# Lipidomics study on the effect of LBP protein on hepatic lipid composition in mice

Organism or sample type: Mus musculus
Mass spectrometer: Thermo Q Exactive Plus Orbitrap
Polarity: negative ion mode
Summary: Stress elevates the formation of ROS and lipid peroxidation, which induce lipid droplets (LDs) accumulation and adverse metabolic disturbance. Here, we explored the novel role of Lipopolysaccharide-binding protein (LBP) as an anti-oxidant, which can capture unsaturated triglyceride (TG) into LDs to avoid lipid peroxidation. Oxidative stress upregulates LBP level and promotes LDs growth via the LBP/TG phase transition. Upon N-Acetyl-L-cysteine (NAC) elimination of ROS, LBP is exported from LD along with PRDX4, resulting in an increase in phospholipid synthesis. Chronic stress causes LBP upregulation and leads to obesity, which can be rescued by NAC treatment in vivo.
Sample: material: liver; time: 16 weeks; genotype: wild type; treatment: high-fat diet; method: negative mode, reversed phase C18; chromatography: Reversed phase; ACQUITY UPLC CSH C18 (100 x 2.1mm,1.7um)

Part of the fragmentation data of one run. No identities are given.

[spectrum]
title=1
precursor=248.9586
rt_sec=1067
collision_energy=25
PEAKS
112.984   999; 126.904   44; 136.907   40

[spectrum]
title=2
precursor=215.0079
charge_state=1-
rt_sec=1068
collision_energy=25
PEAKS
215.008   999; 214.958   9

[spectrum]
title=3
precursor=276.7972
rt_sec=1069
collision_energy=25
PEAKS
276.797   999; 126.903   416; 92.926   15

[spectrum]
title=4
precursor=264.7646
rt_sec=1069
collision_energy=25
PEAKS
126.903   999; 264.765   821; 96.958   257; 220.811   68

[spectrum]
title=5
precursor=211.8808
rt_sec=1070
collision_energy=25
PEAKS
126.903   999; 211.881   221

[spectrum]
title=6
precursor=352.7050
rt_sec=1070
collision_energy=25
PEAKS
352.705   999; 126.903   663; 146.936   47; 227.743   29; 218.866   25

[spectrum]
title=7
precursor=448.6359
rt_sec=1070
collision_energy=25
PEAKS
448.636   999; 126.903   545; 301.549   28; 89.165   27; 80.143   22; 78.761   22
119.590   21; 96.190   21; 98.257   19

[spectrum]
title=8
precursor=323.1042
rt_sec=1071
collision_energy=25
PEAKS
265.146   999; 323.105   100; 186.928   65; 102.955   63; 186.857   51; 254.915   47
126.903   39; 265.179   36; 280.183   34

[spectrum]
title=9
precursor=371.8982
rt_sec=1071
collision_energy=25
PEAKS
235.924   999; 229.818   338; 87.644   282; 101.552   275; 81.354   268; 92.582   265
141.276   246; 101.607   245; 86.389   237

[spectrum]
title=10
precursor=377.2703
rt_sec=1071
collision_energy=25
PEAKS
104.952   999; 265.146   342; 130.029   319; 189.224   289; 352.079   265

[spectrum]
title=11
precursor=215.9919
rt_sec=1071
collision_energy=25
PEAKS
215.991   999; 157.861   30; 125.871   26; 144.007   22

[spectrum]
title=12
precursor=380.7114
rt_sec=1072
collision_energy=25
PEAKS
126.903   999; 380.711   548

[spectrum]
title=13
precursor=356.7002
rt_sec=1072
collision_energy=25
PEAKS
356.700   999; 126.903   767; 310.903   73; 268.848   36; 212.097   26; 110.923   26
94.124   25

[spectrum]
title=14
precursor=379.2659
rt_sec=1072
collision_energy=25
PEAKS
174.954   999; 184.862   306; 242.941   160; 274.133   83

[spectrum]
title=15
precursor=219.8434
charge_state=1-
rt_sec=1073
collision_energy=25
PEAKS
219.844   999; 160.840   159; 129.866   42; 161.855   36; 175.040   12; 111.037   11
140.148   10; 134.048   9

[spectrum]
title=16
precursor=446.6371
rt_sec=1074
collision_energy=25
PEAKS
126.903   999; 174.955   34

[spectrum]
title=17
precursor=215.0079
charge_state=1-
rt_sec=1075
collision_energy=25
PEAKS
215.008   999; 214.958   8; 215.056   6

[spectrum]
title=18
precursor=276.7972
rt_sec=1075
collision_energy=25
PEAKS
276.797   999; 126.903   380

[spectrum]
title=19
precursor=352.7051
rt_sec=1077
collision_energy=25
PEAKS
352.705   999; 126.903   751; 146.937   34

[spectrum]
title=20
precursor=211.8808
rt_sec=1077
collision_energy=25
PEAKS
126.903   999; 211.881   220

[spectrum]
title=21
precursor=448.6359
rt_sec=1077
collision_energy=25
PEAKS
448.636   999; 126.903   545

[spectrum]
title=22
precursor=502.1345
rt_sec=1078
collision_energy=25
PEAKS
456.129   999; 220.852   275; 319.841   64; 475.295   53; 125.887   50; 108.092   44
146.092   43

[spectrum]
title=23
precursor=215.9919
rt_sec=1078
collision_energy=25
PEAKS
215.992   999; 125.871   35; 157.861   35; 144.007   22

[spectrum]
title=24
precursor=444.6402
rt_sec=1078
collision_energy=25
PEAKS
444.640   999; 126.903   380; 228.446   13

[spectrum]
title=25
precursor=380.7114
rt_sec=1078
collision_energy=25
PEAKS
126.903   999; 380.711   565

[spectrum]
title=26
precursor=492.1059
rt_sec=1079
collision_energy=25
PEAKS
456.129   999; 492.106   435; 220.851   236; 126.903   94; 201.853   68; 313.378   66
198.979   59; 114.996   54

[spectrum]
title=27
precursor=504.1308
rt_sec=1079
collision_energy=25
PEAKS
458.126   999; 231.929   177; 222.848   157; 299.917   119; 429.804   100; 144.879   97
121.918   92; 121.928   90; 451.658   85; 204.254   82; 271.968   81; 377.421   76

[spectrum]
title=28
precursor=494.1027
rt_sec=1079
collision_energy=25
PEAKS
458.127   999; 494.104   749; 456.133   465; 222.849   196; 221.901   170; 102.955   115
126.904   114; 329.040   110; 197.200   95; 419.950   91; 239.242   91; 403.723   87
89.869   81; 387.446   77

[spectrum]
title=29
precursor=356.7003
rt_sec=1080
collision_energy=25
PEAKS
356.700   999; 126.903   678; 310.904   55; 314.304   22

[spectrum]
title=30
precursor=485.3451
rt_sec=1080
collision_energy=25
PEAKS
255.232   999; 111.080   953; 173.080   559; 247.116   458; 229.106   411; 485.343   250
83.048   216; 265.144   175; 304.803   172; 126.903   167; 283.182   145; 440.404   135
399.052   120
